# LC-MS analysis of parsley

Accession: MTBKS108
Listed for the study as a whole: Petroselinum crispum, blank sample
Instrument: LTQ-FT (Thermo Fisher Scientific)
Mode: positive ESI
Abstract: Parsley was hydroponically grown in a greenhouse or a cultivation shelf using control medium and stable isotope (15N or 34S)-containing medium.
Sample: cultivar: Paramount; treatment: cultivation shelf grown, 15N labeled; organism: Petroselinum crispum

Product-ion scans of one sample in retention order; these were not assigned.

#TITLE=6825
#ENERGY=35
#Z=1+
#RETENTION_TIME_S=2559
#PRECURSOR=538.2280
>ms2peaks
311.1282(27)
323.2006(22)
341.0536(35)
359.0397(18)
407.2308(16)
408.2496(5)
502.9649(100)

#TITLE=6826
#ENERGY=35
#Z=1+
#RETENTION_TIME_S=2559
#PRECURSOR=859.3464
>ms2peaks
734.8262(5)
735.5137(22)
752.6193(17)
753.4243(100)
770.5750(14)
771.3106(48)
840.7745(4)
841.6046(6)

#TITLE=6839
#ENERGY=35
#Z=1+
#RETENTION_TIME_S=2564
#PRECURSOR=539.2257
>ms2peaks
311.1800(25)
323.2449(20)
341.0653(29)
358.9082(17)
502.9664(100)
504.0590(12)

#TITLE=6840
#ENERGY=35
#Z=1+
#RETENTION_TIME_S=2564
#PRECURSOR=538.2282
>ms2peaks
311.1926(29)
323.1671(26)
329.1933(5)
341.1843(34)
359.1419(15)
502.4155(23)
503.0760(100)

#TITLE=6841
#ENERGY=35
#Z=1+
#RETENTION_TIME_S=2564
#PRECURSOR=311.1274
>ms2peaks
137.0087(5)
187.0591(15)
247.0845(5)
251.1792(13)
279.1510(100)
296.1635(15)

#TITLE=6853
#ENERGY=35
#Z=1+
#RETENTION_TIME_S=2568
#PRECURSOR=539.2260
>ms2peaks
311.1349(20)
323.1508(18)
341.0714(29)
358.9500(18)
502.9875(100)
504.1202(10)

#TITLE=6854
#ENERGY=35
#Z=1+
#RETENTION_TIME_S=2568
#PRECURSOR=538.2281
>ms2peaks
311.1978(30)
323.2448(24)
329.3660(4)
341.0808(37)
359.0958(18)
502.3381(17)
503.0566(100)

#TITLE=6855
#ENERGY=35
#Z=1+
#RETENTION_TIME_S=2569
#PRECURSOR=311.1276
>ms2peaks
137.0496(4)
187.1225(15)
247.0905(5)
251.1447(13)
279.1232(100)
281.1855(4)
296.2220(16)

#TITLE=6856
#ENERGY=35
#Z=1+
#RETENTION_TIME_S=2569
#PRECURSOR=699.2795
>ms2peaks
669.4176(9)
681.4672(100)

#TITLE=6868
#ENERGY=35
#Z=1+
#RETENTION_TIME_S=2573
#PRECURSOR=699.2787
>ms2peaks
669.2887(7)
681.4254(100)

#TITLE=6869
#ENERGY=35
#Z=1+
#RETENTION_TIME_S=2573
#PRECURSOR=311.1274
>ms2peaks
137.0863(4)
187.0905(16)
247.1960(4)
251.2144(13)
279.1476(100)
296.1569(16)

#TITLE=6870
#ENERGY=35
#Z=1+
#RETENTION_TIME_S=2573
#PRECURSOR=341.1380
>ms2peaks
136.9751(62)
160.9744(18)
175.1113(43)
179.0890(5)
217.1342(11)
291.1371(7)
309.2390(4)
311.1110(32)
313.2864(4)
323.1502(100)

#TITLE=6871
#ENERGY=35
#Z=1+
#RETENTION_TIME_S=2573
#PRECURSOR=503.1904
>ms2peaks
161.0701(14)
162.1407(8)
163.0829(7)
175.1517(9)
175.9914(6)
187.0490(5)
188.1414(5)
291.2721(10)
292.1745(5)
293.2097(12)
311.2145(22)
312.1572(27)
313.1833(40)
323.1237(60)
324.1711(73)
325.2631(100)
341.2523(19)
342.2287(19)
343.2469(22)
486.2565(6)
487.3040(22)

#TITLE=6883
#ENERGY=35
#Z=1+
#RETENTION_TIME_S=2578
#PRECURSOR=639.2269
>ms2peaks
211.0253(100)
301.1261(8)
319.1388(38)
374.9902(4)
392.9826(6)
405.1562(12)
422.9836(17)
440.9488(36)
458.9658(47)
476.0397(8)
621.3935(4)

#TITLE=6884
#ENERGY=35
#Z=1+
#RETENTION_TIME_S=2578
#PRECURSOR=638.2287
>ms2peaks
211.0051(100)
231.0689(5)
301.2089(4)
319.1099(42)
393.0956(5)
405.1241(15)
410.8787(4)
422.5121(4)
423.1969(15)
440.3734(5)
441.2202(31)
458.1606(6)
459.1136(38)
476.1956(7)

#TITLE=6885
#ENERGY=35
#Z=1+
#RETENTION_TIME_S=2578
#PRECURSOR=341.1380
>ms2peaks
136.9826(90)
161.0727(22)
175.0243(66)
179.0848(8)
217.0115(12)
291.2471(9)
309.1341(7)
311.0983(27)
323.2398(100)
325.2122(6)

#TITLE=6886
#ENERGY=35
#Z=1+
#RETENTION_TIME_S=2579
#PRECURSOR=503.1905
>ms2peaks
161.0957(16)
271.1939(7)
293.0577(11)
297.0326(14)
311.3365(18)
312.1449(19)
313.3044(13)
323.1042(19)
324.1922(50)
325.1782(100)
339.0623(12)
342.2408(7)
343.2397(39)
373.2436(23)
429.1441(13)
440.1470(7)
459.0856(8)
461.3032(12)
469.2304(7)
472.0660(9)
487.1612(67)
495.8644(8)

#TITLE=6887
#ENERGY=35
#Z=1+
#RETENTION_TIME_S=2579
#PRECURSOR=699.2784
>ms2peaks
566.8989(5)
669.3491(12)
680.8630(28)
681.5102(100)

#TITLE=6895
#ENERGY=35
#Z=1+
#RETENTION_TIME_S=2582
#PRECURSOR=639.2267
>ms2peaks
211.0583(100)
231.0107(5)
301.2241(10)
319.1261(36)
392.9308(7)
405.1848(13)
422.5199(5)
423.1429(18)
440.4995(7)
441.1107(29)
458.3043(11)
459.1028(37)
476.0873(6)

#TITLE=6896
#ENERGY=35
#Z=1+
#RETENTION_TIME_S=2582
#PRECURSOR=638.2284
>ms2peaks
211.0269(100)
223.1532(4)
231.0462(4)
301.2305(7)
319.1482(41)
392.9589(6)
405.1486(14)
423.0424(20)
441.1413(36)
458.4484(13)
459.1985(34)
476.1835(6)
619.2151(4)

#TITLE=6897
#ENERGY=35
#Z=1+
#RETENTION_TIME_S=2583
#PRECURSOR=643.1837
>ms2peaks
395.2198(27)
437.3391(22)
481.2543(71)
557.3022(5)
599.3425(100)

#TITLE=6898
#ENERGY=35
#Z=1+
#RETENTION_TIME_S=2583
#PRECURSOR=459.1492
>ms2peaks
183.0099(48)
207.0875(10)
209.1404(34)
223.1582(60)
241.0860(11)
249.2656(8)
251.2024(9)
269.1451(9)
287.1581(44)
291.1671(12)
295.2364(12)
301.1830(43)
311.1051(9)
319.1506(81)
329.0229(24)
337.1494(20)
397.2465(8)
405.1522(18)
413.0988(20)
423.3217(55)
441.1852(100)
449.4931(8)

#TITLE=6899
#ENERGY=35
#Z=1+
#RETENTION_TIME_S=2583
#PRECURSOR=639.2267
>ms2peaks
211.0467(100)
212.0354(14)
231.0573(5)
249.0735(6)
301.2172(9)
319.1200(37)
320.2252(9)
393.1192(6)
405.1960(12)
422.9893(18)
440.9740(37)
442.1213(9)
457.9803(6)
459.0670(46)
460.2103(6)
477.0668(7)

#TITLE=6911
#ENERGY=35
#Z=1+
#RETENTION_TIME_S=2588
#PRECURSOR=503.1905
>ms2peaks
160.9630(13)
175.1356(5)
291.2364(12)
311.1697(41)
323.1349(100)
341.0836(24)
485.2429(14)

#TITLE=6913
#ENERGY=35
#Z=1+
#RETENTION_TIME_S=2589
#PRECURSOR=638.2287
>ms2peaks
211.1052(100)
230.9860(6)
237.0477(4)
287.2139(5)
301.0300(6)
319.1914(24)
392.9039(5)
405.1041(10)
410.8318(6)
423.1494(20)
441.0382(29)
457.9250(8)
458.5526(9)
459.2331(29)
476.1722(8)
515.3917(4)
619.2288(11)
620.3674(5)

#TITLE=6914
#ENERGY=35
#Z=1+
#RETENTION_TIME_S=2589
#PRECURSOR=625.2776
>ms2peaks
281.2838(4)
377.3957(12)
395.2710(62)
490.4780(11)
491.3563(81)
493.3775(5)
508.3330(5)
509.3384(61)
511.2770(19)
519.4188(4)
563.4066(11)
580.5986(11)
581.4419(68)
589.4827(8)
606.4601(18)
607.3759(100)

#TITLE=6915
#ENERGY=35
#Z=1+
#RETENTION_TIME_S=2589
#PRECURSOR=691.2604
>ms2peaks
271.1848(90)
289.1980(45)
307.3343(24)
381.2823(27)
385.3785(34)
421.3583(70)
474.9921(22)
511.1906(18)
529.1861(30)
541.3058(44)
559.3725(62)
561.3393(29)
568.6018(22)
573.1606(18)
587.8492(15)
604.0491(17)
645.3400(15)
647.1182(52)
655.3260(33)
672.4221(30)
673.2641(100)
675.8047(20)

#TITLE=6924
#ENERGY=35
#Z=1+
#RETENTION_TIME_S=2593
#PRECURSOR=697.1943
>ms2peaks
271.1168(100)
403.1783(19)
433.1428(41)
565.1544(96)

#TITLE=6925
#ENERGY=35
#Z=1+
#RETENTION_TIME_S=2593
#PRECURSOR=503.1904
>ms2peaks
161.1154(8)
175.0956(9)
187.0731(5)
291.2179(12)
311.1722(35)
323.1411(100)
341.1663(22)
467.3274(5)
484.5766(4)
485.3770(16)

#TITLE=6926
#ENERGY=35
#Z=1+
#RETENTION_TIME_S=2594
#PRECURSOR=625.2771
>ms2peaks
377.3544(14)
394.3342(5)
395.2674(57)
490.4104(8)
491.3541(66)
493.2897(4)
508.7903(10)
509.4001(54)
511.3156(19)
521.2390(5)
563.3795(13)
580.5051(10)
581.4769(66)
589.1992(7)
606.3927(17)
607.3690(100)

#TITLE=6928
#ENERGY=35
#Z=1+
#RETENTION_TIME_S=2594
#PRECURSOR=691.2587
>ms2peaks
271.1618(100)
277.0155(14)
289.1215(35)
403.3417(20)
421.3433(49)
479.3835(15)
522.2700(15)
533.1692(15)
541.4263(26)
559.2980(73)
570.4268(14)
600.2131(11)
608.4146(14)
626.3433(39)
629.1019(36)
642.8652(26)
647.4914(18)
653.0610(18)
655.1967(13)
668.3383(15)
672.6829(65)
673.4145(26)

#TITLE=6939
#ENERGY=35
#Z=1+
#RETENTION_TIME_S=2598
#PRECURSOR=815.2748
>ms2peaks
271.2053(100)
272.9893(20)
323.2563(36)
325.1557(25)
401.2078(14)
520.2206(27)
525.3239(20)
590.8781(12)
600.9599(13)
605.1540(17)
625.6432(25)
652.3614(51)
653.2081(21)
667.2944(13)
685.3098(26)
725.3099(42)
759.7084(12)
780.8823(22)
782.4331(18)
793.3646(14)
796.3760(65)
797.4041(26)

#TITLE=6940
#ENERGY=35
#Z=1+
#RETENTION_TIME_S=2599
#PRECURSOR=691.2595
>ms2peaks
271.2509(19)
289.1978(33)
365.2618(13)
397.2173(19)
421.1801(42)
484.7783(14)
493.8170(12)
529.6643(14)
541.4152(12)
549.1395(11)
558.6782(33)
559.4350(100)
561.4830(13)
571.1574(11)
616.2314(14)
637.5490(17)
643.3709(22)
647.8367(23)
658.2673(12)
660.3518(14)
672.8264(14)
673.5349(51)

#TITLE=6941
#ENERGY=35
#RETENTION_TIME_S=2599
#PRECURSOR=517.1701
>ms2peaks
187.0529(10)
213.0868(8)
231.0433(95)
251.2267(5)
279.1336(9)
309.1537(10)
311.2104(100)
337.1639(42)
355.0939(27)
386.9634(4)
469.1788(5)
472.7433(4)
473.4449(9)
481.1753(7)
499.4096(52)
508.2032(6)

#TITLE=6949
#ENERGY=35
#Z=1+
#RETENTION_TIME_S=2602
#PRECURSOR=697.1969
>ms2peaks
271.1293(100)
403.1809(18)
433.1447(35)
565.1768(92)

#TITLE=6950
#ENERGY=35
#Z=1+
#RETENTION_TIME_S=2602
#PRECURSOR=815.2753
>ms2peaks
271.3160(56)
283.0242(28)
312.9283(32)
323.2091(51)
387.3069(35)
419.1937(28)
437.4388(49)
531.4633(40)
539.5264(35)
623.1513(81)
651.9429(81)
653.4860(36)
664.2094(52)
675.3354(35)
683.3836(100)
732.1514(43)
755.4111(28)
758.3781(27)
770.7112(58)
771.5330(30)
782.3896(26)
796.4357(68)

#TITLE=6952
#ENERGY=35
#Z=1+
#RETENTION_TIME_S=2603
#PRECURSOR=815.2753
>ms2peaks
313.0890(39)
323.2495(37)
325.2978(26)
355.3373(16)
401.2897(31)
418.9219(33)
455.2385(26)
479.2550(15)
519.6971(20)
623.2455(48)
624.3129(100)
644.7630(35)
647.1510(24)
648.2475(15)
654.1868(35)
683.0339(25)
684.6533(30)
730.1538(18)
757.9252(37)
785.5312(48)
797.7847(54)
798.5643(37)

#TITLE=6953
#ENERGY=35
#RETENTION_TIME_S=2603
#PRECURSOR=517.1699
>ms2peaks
187.1135(15)
213.0672(7)
231.1497(100)
251.2133(5)
279.1149(8)
309.2949(13)
311.1308(98)
337.1681(65)
355.0903(32)
369.1801(5)
387.3146(11)
436.3437(5)
455.3845(4)
469.3928(5)
473.2235(10)
481.2026(9)
499.1667(43)

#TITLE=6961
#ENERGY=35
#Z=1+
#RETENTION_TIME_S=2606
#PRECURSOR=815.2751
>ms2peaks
271.1517(54)
272.0700(38)
279.3464(24)
313.2195(20)
321.2906(20)
323.1003(100)
335.1837(31)
419.4876(26)
437.1521(25)
623.0778(86)
647.2877(37)
652.0696(34)
682.3753(44)
683.4462(39)
685.2935(21)
718.9388(32)
767.7667(28)
770.0179(37)
771.4918(26)
774.2291(25)
796.1809(87)
797.3863(44)

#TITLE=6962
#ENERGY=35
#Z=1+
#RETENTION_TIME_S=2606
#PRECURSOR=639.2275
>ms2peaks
211.0627(100)
212.0837(5)
231.0421(5)
301.2605(9)
319.0936(35)
392.9901(8)
405.2545(13)
410.9899(9)
423.1018(14)
441.2407(27)
459.0355(36)

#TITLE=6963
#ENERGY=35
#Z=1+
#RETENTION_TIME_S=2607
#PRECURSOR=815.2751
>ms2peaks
271.1465(58)
295.1510(65)
311.3281(32)
312.8582(36)
323.1898(100)
325.1675(46)
326.3311(17)
341.2474(32)
401.3342(49)
413.2925(17)
433.1832(18)
587.2303(61)
605.6364(19)
623.1754(97)
635.5184(33)
637.4932(23)
653.2148(90)
665.5656(19)
667.5615(22)
683.4465(38)
779.0012(17)
797.3226(89)

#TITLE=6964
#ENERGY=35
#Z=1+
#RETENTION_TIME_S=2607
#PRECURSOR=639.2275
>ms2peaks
211.0293(100)
212.0651(12)
230.9764(6)
249.0226(6)
301.1500(6)
319.1207(37)
320.1539(5)
375.0478(4)
392.8002(9)
405.1567(13)
410.8449(9)
423.0559(12)
441.0311(34)
442.1257(8)
458.9626(41)
460.0670(6)
476.9771(6)

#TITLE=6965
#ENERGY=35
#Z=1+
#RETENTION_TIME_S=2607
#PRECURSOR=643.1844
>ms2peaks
395.2307(40)
437.2190(10)
481.2266(30)
557.3216(5)
599.3286(100)

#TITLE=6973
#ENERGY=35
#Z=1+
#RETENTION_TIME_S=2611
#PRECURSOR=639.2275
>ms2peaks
211.0428(100)
231.1440(5)
248.9981(4)
301.1599(6)
319.1562(38)
392.8495(8)
405.1438(13)
410.8227(8)
423.0858(15)
440.4814(6)
441.0988(29)
458.3093(6)
459.0640(33)
476.2105(4)

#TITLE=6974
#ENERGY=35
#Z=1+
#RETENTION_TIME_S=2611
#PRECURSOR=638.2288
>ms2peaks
211.0226(100)
231.0761(5)
249.0479(5)
300.9474(8)
319.1193(37)
393.2284(5)
405.2386(12)
410.9464(7)
423.2486(11)
440.4735(5)
441.2291(30)
458.0057(6)
459.0874(45)
476.2675(4)

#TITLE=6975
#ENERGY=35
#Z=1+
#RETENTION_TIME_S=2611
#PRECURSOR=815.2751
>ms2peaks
271.0743(15)
291.1473(21)
311.2698(22)
313.0193(28)
323.2317(56)
347.3146(22)
401.1251(29)
402.0554(14)
500.2507(15)
505.3654(20)
506.4302(17)
569.2164(18)
587.3498(39)
600.3016(13)
605.1588(16)
623.1202(100)
631.5385(18)
652.6297(14)
666.9171(20)
684.2471(17)
797.4465(65)
798.6278(15)

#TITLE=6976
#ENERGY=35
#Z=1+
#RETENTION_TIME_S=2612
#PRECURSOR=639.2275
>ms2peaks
211.0352(100)
212.0497(10)
231.0547(5)
249.1838(5)
301.1978(7)
319.0797(34)
320.2160(5)
392.8031(8)
405.1993(12)
410.8853(13)
423.0654(14)
441.0646(32)
442.1481(7)
458.4159(8)
459.0959(34)
460.1787(7)
477.1814(7)

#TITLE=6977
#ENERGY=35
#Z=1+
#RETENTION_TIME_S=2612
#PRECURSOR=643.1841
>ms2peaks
395.3265(43)
437.2874(10)
481.3201(29)
557.3704(6)
599.3174(100)

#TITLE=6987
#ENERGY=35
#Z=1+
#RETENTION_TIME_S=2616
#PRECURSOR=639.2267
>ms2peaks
211.1169(100)
231.1069(5)
301.2724(8)
319.1345(36)
375.0423(4)
393.1379(11)
405.1154(14)
410.9964(9)
423.0489(15)
441.0178(40)
458.2228(9)
459.0791(40)
476.1193(5)

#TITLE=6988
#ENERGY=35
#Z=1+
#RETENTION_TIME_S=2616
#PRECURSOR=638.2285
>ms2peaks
211.0418(100)
223.1374(4)
231.0971(7)
249.0259(8)
271.1158(6)
299.1839(5)
301.2645(6)
319.2416(28)
393.0533(7)
405.1904(11)
410.9785(6)
423.1368(24)
440.4384(5)
441.1876(26)
458.5574(17)
459.2865(17)
475.8101(6)
619.4276(6)

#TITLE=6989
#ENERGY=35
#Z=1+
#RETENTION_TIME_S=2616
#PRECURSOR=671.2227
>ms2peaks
298.2507(10)
324.3786(10)
333.3165(47)
357.1786(10)
375.3403(6)
405.4223(7)
458.4507(12)
493.5027(11)
495.5267(100)
509.5280(6)
535.6409(7)
573.3516(9)
593.6605(22)
608.4019(10)
609.3740(6)
622.9995(6)
627.6010(14)
632.0278(9)
633.3653(21)
649.7911(9)
652.4713(46)
653.4100(65)

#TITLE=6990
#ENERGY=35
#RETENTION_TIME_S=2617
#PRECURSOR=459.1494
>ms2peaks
183.1087(29)
209.1744(20)
211.1369(12)
223.1608(39)
241.0583(14)
251.1481(8)
269.2304(10)
279.3326(7)
287.2929(23)
297.2136(13)
301.1900(43)
311.2703(9)
319.1621(43)
337.1173(13)
355.0905(8)
377.1265(7)
378.2913(8)
391.3115(7)
405.0508(16)
415.3723(10)
423.1741(25)
441.2310(100)

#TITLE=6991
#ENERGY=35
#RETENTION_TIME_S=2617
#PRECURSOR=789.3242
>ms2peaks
251.1648(45)
413.1882(11)
688.4226(4)
741.2375(8)
753.1622(35)
757.4239(8)
770.6880(8)
771.3177(100)
772.6006(6)

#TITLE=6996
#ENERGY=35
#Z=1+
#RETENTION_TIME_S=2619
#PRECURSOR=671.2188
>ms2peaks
237.0872(10)
297.2798(13)
339.3469(7)
341.1880(19)
387.4123(8)
405.2826(11)
419.9799(7)
473.2794(10)
485.1171(9)
495.3092(80)
523.1246(17)
531.1874(10)
533.5937(8)
569.7375(11)
610.4374(18)
626.6548(14)
639.2943(7)
640.2418(15)
649.0591(12)
652.2433(33)
653.4471(100)
658.3378(17)

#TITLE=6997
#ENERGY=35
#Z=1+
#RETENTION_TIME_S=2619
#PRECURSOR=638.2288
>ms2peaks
211.0840(100)
230.9535(5)
249.0542(11)
271.0744(20)
299.1055(17)
301.1602(8)
319.1757(33)
374.9991(6)
392.8528(5)
405.3097(5)
410.7525(8)
422.7950(11)
441.1987(36)
459.0825(33)
475.3017(4)
476.2969(5)
504.9621(4)
619.3746(15)
620.3936(14)

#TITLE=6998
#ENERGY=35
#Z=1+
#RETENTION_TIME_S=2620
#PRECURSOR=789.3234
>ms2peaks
251.1324(63)
341.2288(8)
413.3506(11)
734.6570(7)
741.3623(13)
753.3493(29)
757.7470(8)
759.4102(6)
771.3422(100)
773.5895(4)

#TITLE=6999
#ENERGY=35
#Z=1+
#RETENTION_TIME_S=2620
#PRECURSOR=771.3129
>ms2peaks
251.1218(37)
459.3533(7)
479.2607(8)
544.0358(10)
558.4179(7)
561.5712(14)
573.5529(6)
591.3911(16)
609.3129(12)
638.9398(8)
641.4338(8)
647.2982(8)
690.0274(14)
691.3688(13)
704.4275(14)
723.5396(8)
735.3676(14)
739.6328(30)
741.6423(7)
752.7570(6)
753.3697(100)
758.8240(10)

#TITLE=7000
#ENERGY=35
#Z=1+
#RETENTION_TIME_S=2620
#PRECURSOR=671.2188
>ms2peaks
315.2155(7)
333.2673(9)
334.3246(10)
475.2242(5)
495.3828(100)
496.4509(6)
498.9825(4)
509.4263(4)
540.1198(6)
627.5225(6)
628.7621(8)
642.3444(11)
643.5879(4)
653.4270(35)
654.4410(18)

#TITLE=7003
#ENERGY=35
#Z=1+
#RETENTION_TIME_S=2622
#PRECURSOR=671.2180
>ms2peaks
261.9652(6)
311.0773(5)
341.2092(12)
353.4250(5)
358.9088(5)
366.2172(8)
383.4335(6)
479.3565(6)
495.4514(100)
501.4945(12)
607.5093(5)
609.2221(5)
619.5323(24)
624.8452(5)
626.2427(7)
627.5396(21)
635.1536(11)
648.2135(20)
652.6080(32)
653.4402(45)
661.9297(6)
664.3355(7)

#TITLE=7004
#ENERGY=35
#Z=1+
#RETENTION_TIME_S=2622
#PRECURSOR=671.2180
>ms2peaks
333.3086(41)
342.1534(9)
361.1934(15)
368.9771(8)
395.0325(8)
453.2766(13)
495.4349(100)
496.4352(15)
505.2277(11)
517.2472(25)
535.5623(8)
575.9605(8)
577.5334(11)
586.4753(16)
597.9974(10)
613.9568(13)
617.4280(19)
627.4561(28)
635.2535(16)
649.3790(7)
653.3802(61)
661.6151(9)

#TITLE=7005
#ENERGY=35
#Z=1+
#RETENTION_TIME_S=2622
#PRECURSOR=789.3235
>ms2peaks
251.0561(56)
413.1976(22)
561.3151(5)
649.6562(5)
659.3056(6)
741.2470(7)
753.1345(32)
753.7534(7)
757.3475(19)
769.7756(7)
771.2632(100)

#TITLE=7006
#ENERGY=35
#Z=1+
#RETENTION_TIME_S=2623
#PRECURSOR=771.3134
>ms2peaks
251.1438(27)
411.4134(6)
413.3263(17)
425.3779(5)
431.0069(9)
459.3914(5)
461.3832(7)
551.4860(7)
591.3152(8)
609.2534(10)
646.7642(6)
647.8361(13)
682.0233(4)
701.9741(10)
721.5080(6)
723.0480(5)
723.8080(6)
735.2162(13)
737.2852(6)
739.5631(18)
753.0992(100)
753.7841(5)

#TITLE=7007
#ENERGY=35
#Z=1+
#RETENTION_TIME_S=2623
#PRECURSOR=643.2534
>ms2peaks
395.3096(44)
437.2847(8)
481.3358(27)
557.2700(6)
599.2881(100)
625.2615(6)
